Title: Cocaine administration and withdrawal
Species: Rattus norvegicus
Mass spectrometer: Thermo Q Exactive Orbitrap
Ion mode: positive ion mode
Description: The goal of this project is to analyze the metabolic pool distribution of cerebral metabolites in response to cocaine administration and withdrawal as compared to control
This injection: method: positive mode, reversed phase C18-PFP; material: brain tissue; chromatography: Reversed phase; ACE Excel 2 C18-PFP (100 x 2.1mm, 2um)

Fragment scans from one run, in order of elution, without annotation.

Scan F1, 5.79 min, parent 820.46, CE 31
Dominant, > 70 %: 547.46	521.46	549.43
Major, 30–70 %: 575.53	523.45
Minor, 10–30 %: 803.53	577.46	603.43
Trace, ≤ 10 %: 801.26	755.31	718.61	802.18	709.61	429.34

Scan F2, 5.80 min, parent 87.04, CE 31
Dominant, > 70 %: 55.07
Major, 30–70 %: 69.14
Trace, ≤ 10 %: 57.18

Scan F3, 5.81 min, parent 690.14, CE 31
Dominant, > 70 %: 657.56	671.36
Major, 30–70 %: 672.37	602.70	656.76	688.64	658.49
Minor, 10–30 %: 545.45	319.21	320.26	629.57	670.24	605.25	321.26	613.76	659.31	645.67	603.55	628.74	625.45	627.60	635.72

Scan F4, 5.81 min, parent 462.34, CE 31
Dominant, > 70 %: 198.09	339.30
Minor, 10–30 %: 444.24
Trace, ≤ 10 %: 180.07	340.29	223.02	199.09

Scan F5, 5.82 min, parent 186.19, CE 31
Dominant, > 70 %: 110.07	167.06
Major, 30–70 %: 169.00	153.08
Minor, 10–30 %: 168.09	154.04	139.26	126.13	123.08	157.09	111.09	155.10	125.06
Trace, ≤ 10 %: 151.11	149.29	143.07	159.14	141.16	127.14	140.13	130.15	85.20

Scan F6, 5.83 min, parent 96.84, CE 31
Dominant, > 70 %: 68.88
Major, 30–70 %: 55.12	81.24
Minor, 10–30 %: 79.06	70.13

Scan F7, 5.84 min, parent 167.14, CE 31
Dominant, > 70 %: 134.93
Trace, ≤ 10 %: 120.15	152.89	149.04

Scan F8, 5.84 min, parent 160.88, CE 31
Dominant, > 70 %: 129.03
Trace, ≤ 10 %: 128.23	143.10	117.11	144.18	142.08

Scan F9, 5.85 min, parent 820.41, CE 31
Dominant, > 70 %: 547.51	575.47	521.45
Major, 30–70 %: 549.53	523.45
Minor, 10–30 %: 803.60	603.61	577.43	818.81
Trace, ≤ 10 %: 787.20	801.56	759.33	802.59	313.38	785.74	800.69	777.11	788.39	563.73

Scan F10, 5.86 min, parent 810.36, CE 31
Dominant, > 70 %: 288.85
Major, 30–70 %: 793.23	432.95	504.89	360.84
Minor, 10–30 %: 552.28	577.10	551.28	649.22	749.39	431.92	721.07	576.23	648.53
Trace, ≤ 10 %: 792.52	553.22	360.06	504.24	791.28	720.16	750.54	503.57

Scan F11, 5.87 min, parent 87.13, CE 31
Dominant, > 70 %: 55.13
Major, 30–70 %: 69.16
Trace, ≤ 10 %: 57.09

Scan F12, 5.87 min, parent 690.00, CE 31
Dominant, > 70 %: 319.32	657.79	321.29	656.77	670.61
Major, 30–70 %: 351.33	671.52	320.26	643.44	407.31	602.65	658.72
Minor, 10–30 %: 545.59	689.60	672.52	629.20	603.47	415.33	604.57	659.52	629.82	611.77

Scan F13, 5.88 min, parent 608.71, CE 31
Dominant, > 70 %: 325.16	575.32
Major, 30–70 %: 589.46	591.40	547.26	590.36
Minor, 10–30 %: 576.56	577.50	551.24	579.13	324.17	564.99	562.90	321.15	548.22	359.38	533.16	521.47	534.09	419.53	326.25
Trace, ≤ 10 %: 557.46

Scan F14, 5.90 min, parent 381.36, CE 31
Dominant, > 70 %: 363.03
Major, 30–70 %: 349.26	347.94	348.57	321.41	340.13
Minor, 10–30 %: 330.42	338.46	296.40	363.78	335.32	271.25	331.39	210.35	325.59	223.35	346.95	311.33
Trace, ≤ 10 %: 218.20	238.85	234.88	307.21

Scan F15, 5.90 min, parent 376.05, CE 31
Dominant, > 70 %: 359.08

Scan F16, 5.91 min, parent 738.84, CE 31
Dominant, > 70 %: 695.36
Major, 30–70 %: 674.35
Minor, 10–30 %: 706.48	720.60	696.28	649.53	705.31	677.06	719.42	597.60	546.46	672.99	707.61	675.26	717.07
Trace, ≤ 10 %: 650.75	580.71	709.43	721.55	555.06	648.35	264.41

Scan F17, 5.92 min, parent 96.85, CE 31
Dominant, > 70 %: 79.20	69.27
Major, 30–70 %: 55.23	68.11	54.23

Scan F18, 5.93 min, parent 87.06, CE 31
Dominant, > 70 %: 55.10
Major, 30–70 %: 69.10
Minor, 10–30 %: 57.13

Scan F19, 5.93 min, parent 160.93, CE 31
Dominant, > 70 %: 129.09
Trace, ≤ 10 %: 143.07	117.16	128.03

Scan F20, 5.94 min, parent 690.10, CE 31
Dominant, > 70 %: 657.50
Major, 30–70 %: 671.76	670.73	602.83
Minor, 10–30 %: 658.56	639.71	656.43	320.27	603.72	321.22	436.48	545.46	643.46	319.22	673.63	628.79	672.93	423.32	327.28	647.11	604.64	331.32

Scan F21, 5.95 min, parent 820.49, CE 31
Dominant, > 70 %: 547.47	523.55	575.46
Major, 30–70 %: 521.45	549.52
Minor, 10–30 %: 803.52	577.55	603.48
Trace, ≤ 10 %: 802.72	402.47	482.41	785.65	313.45

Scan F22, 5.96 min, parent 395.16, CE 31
Dominant, > 70 %: 153.05
Major, 30–70 %: 264.79
Trace, ≤ 10 %: 263.96

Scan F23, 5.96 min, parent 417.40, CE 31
Dominant, > 70 %: 305.19
Minor, 10–30 %: 174.97	306.27	371.23
Trace, ≤ 10 %: 384.25	417.73	385.21	399.44	226.83	386.94	277.06	373.07	340.17	417.05

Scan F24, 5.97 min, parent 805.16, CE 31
Dominant, > 70 %: 788.25	547.50	786.02	521.27
Major, 30–70 %: 409.68	549.42	759.09	341.49	783.23	762.59	795.85	475.68	676.51	787.51	753.98	772.47	775.68	716.82	804.89	784.97	314.18	603.48

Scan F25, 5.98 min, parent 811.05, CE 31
Dominant, > 70 %: 417.27

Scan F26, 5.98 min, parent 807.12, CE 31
Dominant, > 70 %: 789.56
Major, 30–70 %: 645.21	807.17	497.34	608.25	733.45	661.29	784.03	657.48
Minor, 10–30 %: 786.20	688.77	790.68	682.07	610.55	683.47	739.87	760.36	414.40	686.24	694.94	773.47	715.44

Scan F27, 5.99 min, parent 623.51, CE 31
Dominant, > 70 %: 426.24
Minor, 10–30 %: 370.11
Trace, ≤ 10 %: 587.15	313.98	370.78	475.24	424.56

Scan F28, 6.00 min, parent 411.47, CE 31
Dominant, > 70 %: 366.95
Major, 30–70 %: 368.72	378.55	350.93	367.93	325.09	337.70	282.24	366.06	252.96	335.03	382.92	298.23	336.17	290.39	370.57	268.92	401.26
Minor, 10–30 %: 240.19	266.35	393.19	402.73

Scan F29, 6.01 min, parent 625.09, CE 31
Dominant, > 70 %: 426.36
Major, 30–70 %: 427.38
Minor, 10–30 %: 428.17	370.15	370.98
Trace, ≤ 10 %: 371.76	314.05	314.96

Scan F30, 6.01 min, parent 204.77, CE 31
Dominant, > 70 %: 160.96
Major, 30–70 %: 187.08
Minor, 10–30 %: 173.03	178.97	170.06
Trace, ≤ 10 %: 160.09	186.01	172.07	176.97	159.00	163.03	162.07

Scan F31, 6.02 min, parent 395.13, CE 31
Dominant, > 70 %: 153.06
Minor, 10–30 %: 264.84
Trace, ≤ 10 %: 264.13

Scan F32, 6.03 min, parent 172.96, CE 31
Dominant, > 70 %: 140.95

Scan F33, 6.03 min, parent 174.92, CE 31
Dominant, > 70 %: 143.05

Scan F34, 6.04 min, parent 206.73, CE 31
Dominant, > 70 %: 175.01	173.92
Major, 30–70 %: 162.97	177.07	179.04	189.10
Minor, 10–30 %: 160.98	162.03	151.08	192.99	195.00
Trace, ≤ 10 %: 188.18	147.17	191.95	207.09	165.09	177.95	190.11	149.11	131.17	164.32	133.21

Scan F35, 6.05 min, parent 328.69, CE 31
Dominant, > 70 %: 296.74
Trace, ≤ 10 %: 314.68

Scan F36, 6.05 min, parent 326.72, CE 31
Dominant, > 70 %: 294.75
Trace, ≤ 10 %: 312.54	280.97

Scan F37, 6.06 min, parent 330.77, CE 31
Dominant, > 70 %: 298.77
Major, 30–70 %: 297.84
Trace, ≤ 10 %: 316.60	315.89

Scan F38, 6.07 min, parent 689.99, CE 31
Dominant, > 70 %: 657.76	671.38	657.00	670.49	642.96
Major, 30–70 %: 547.38	643.74	548.68	616.99	604.68	672.21	658.66	603.88
Minor, 10–30 %: 660.74	534.44	675.84	531.86	673.77	666.89	628.37	630.16	618.40

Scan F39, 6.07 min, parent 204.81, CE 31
Dominant, > 70 %: 160.98
Minor, 10–30 %: 179.00	187.12	186.08	160.00
Trace, ≤ 10 %: 171.97	173.02	170.08	163.11	176.92	158.12

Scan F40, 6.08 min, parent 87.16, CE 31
Dominant, > 70 %: 55.06
Major, 30–70 %: 69.10
Trace, ≤ 10 %: 57.11

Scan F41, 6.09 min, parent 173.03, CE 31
Dominant, > 70 %: 141.05

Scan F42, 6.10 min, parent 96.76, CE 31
Dominant, > 70 %: 55.25	79.05	69.21	68.49
Major, 30–70 %: 81.11
Minor, 10–30 %: 97.08	82.28

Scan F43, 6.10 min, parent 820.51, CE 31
Dominant, > 70 %: 547.40	523.55	575.50
Major, 30–70 %: 521.53	549.52
Minor, 10–30 %: 803.52	577.46
Trace, ≤ 10 %: 603.50	785.76	313.40	263.33

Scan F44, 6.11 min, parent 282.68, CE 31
Dominant, > 70 %: 251.03	265.13
Major, 30–70 %: 250.00	237.04	264.18
Minor, 10–30 %: 223.13	239.01	247.15	236.02	266.12	177.11	268.90
Trace, ≤ 10 %: 224.95	267.82	255.05	238.07	253.07	266.90	222.30	209.07	249.17	211.17

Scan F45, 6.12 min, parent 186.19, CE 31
Dominant, > 70 %: 169.08	168.44	110.08
Major, 30–70 %: 167.08	153.08
Minor, 10–30 %: 123.08	154.06	151.08	139.08	126.09	157.05	143.08
Trace, ≤ 10 %: 140.12	111.06	142.01	149.16	141.02	159.13	155.01	125.16	150.20	127.18

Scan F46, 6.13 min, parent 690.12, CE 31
Dominant, > 70 %: 423.33
Major, 30–70 %: 440.72	657.57	656.76	422.61
Minor, 10–30 %: 671.57	424.31	658.39	674.54	670.70	439.57	614.27	421.29	672.60	405.33	629.57	673.41	545.43
Trace, ≤ 10 %: 602.66	333.29	541.10	643.99

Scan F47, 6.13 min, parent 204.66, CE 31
Dominant, > 70 %: 187.09	160.96
Major, 30–70 %: 169.89	186.12
Minor, 10–30 %: 179.04	172.97	171.98
Trace, ≤ 10 %: 188.08	159.96	177.02	163.09	149.15	161.97	158.09

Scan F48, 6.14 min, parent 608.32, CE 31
Dominant, > 70 %: 323.31	591.23
Major, 30–70 %: 590.30
Minor, 10–30 %: 573.50	589.61	324.38
Trace, ≤ 10 %: 340.71	575.18	558.82	337.31	559.63

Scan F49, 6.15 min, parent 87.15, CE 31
Dominant, > 70 %: 55.07
Major, 30–70 %: 69.08
Minor, 10–30 %: 57.05

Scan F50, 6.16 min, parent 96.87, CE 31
Dominant, > 70 %: 79.25	97.26
Major, 30–70 %: 56.23	55.17
Minor, 10–30 %: 69.26

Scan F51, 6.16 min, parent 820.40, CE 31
Dominant, > 70 %: 523.50	547.51	575.46
Major, 30–70 %: 521.45	549.50
Minor, 10–30 %: 803.57
Trace, ≤ 10 %: 577.51	603.45	313.39	785.61

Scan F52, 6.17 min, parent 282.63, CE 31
Dominant, > 70 %: 265.05
Major, 30–70 %: 249.93	251.03
Minor, 10–30 %: 153.15	236.99	263.99	239.04	223.09	236.08	266.99	253.06	247.10	267.98
Trace, ≤ 10 %: 238.11	255.13	219.14	177.09	207.10	254.03	224.98	252.14	213.23

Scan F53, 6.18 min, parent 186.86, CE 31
Dominant, > 70 %: 169.00
Major, 30–70 %: 155.12	168.29
Minor, 10–30 %: 143.04	154.14	123.02	141.06	127.13	111.13	151.09	169.97
Trace, ≤ 10 %: 141.99	159.13	126.12	129.23	140.10	144.04	157.06	158.07	153.38	145.15	139.17

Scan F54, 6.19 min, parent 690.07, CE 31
Dominant, > 70 %: 657.27	671.74	670.75
Major, 30–70 %: 548.64	658.42	639.67	659.23	667.50	616.30	611.23	653.85	643.70	530.74
Minor, 10–30 %: 602.48	615.03	673.36	645.72	617.38	672.75	656.26	641.67	689.84

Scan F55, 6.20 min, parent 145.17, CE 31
Dominant, > 70 %: 85.12
Major, 30–70 %: 127.05
Minor, 10–30 %: 101.03
Trace, ≤ 10 %: 86.11	103.18

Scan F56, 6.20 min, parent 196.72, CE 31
Dominant, > 70 %: 166.99
Major, 30–70 %: 163.98	179.03	178.01
Minor, 10–30 %: 165.09	182.94	154.10	153.10
Trace, ≤ 10 %: 169.15	152.11	168.12	151.16	137.18	141.15	161.11	95.13	181.97	150.14	109.18	155.09	180.99	123.10

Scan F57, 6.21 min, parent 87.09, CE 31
Dominant, > 70 %: 55.08
Major, 30–70 %: 69.07
Minor, 10–30 %: 57.15

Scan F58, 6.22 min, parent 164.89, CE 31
Dominant, > 70 %: 133.10
Trace, ≤ 10 %: 132.12

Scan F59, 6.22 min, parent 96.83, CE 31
Dominant, > 70 %: 55.02	69.19
Major, 30–70 %: 78.97

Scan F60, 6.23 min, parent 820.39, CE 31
Dominant, > 70 %: 523.47	547.41	575.54
Major, 30–70 %: 521.47
Minor, 10–30 %: 549.55	803.48
Trace, ≤ 10 %: 577.61	603.54	785.65	801.42	285.39

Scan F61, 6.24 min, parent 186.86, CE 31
Dominant, > 70 %: 169.10	155.07
Major, 30–70 %: 143.11	168.28
Minor, 10–30 %: 154.33	159.11	141.05	127.21	170.10	123.18
Trace, ≤ 10 %: 141.99	126.18	145.16	187.08	158.12	157.11	146.17	113.12	144.07	129.09	151.22	111.16

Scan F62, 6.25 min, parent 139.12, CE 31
Dominant, > 70 %: 121.02
Major, 30–70 %: 107.05
Minor, 10–30 %: 139.02	124.99

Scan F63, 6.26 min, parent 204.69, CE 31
Dominant, > 70 %: 160.94
Major, 30–70 %: 187.09	186.17
Minor, 10–30 %: 178.99	173.02	171.96	169.99	174.98
Trace, ≤ 10 %: 160.01	177.00	176.07	169.10	158.93	158.15	188.86	163.10	149.10	173.99	191.02	126.04
